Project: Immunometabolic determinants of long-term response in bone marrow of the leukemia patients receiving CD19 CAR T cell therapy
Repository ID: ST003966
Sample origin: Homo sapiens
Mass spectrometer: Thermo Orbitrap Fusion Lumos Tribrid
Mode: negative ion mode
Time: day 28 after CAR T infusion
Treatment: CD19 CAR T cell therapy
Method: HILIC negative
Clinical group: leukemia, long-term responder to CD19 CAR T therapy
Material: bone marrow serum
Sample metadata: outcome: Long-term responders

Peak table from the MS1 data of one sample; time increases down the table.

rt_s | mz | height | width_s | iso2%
152 | 308.992 | 1.8e5 | 12 | -
152 | 175.872 | 8.7e4 | 6 | -
152 | 278.992 | 8.6e4 | 13 | -
153 | 160.843 | 3.8e5 | 8 | -
153 | 574.252 | 2.9e5 | 9 | 102
153 | 604.282 | 1.0e5 | 9 | -
153 | 161.914 | 7.4e4 | 15 | -
153 | 222.765 | 3.3e5 | 26 | -
153 | 78.923 | 3.0e5 | 13 | -
153 | 184.823 | 2.8e5 | 8 | -
153 | 177.870 | 1.6e5 | 7 | -
153 | 451.147 | 1.1e5 | 12 | -
153 | 160.922 | 8.5e4 | 12 | -
154 | 602.284 | 9.6e4 | 9 | -
155 | 162.920 | 8.7e4 | 10 | -
155 | 169.850 | 3.4e5 | 29 | -
155 | 243.766 | 2.1e5 | 15 | -
155 | 158.845 | 2.0e5 | 8 | -
155 | 245.763 | 1.3e5 | 9 | -
156 | 272.944 | 3.0e5 | 17 | -
156 | 241.768 | 1.0e5 | 14 | -
156 | 256.967 | 4.8e5 | 16 | 103
156 | 270.946 | 2.9e5 | 19 | -
159 | 271.978 | 1.1e5 | 17 | -
159 | 261.007 | 8.7e5 | 11 | -
159 | 224.763 | 2.7e5 | 28 | -
159 | 137.036 | 1.7e5 | 13 | -
159 | 178.298 | 1.5e5 | 3 | -
159 | 273.976 | 1.0e5 | 17 | -
159 | 202.984 | 7.1e4 | 17 | -
160 | 241.145 | 4.7e5 | 14 | -
160 | 239.079 | 9.9e4 | 11 | -
162 | 125.061 | 7.0e4 | 14 | -
163 | 163.040 | 1.9e5 | 17 | -
163 | 211.047 | 7.3e4 | 13 | -
165 | 116.933 | 1.7e5 | 14 | -
165 | 164.043 | 1.7e5 | 20 | -
167 | 180.030 | 1.8e5 | 28 | -
167 | 137.095 | 1.7e5 | 19 | -
167 | 187.098 | 1.1e5 | 32 | -
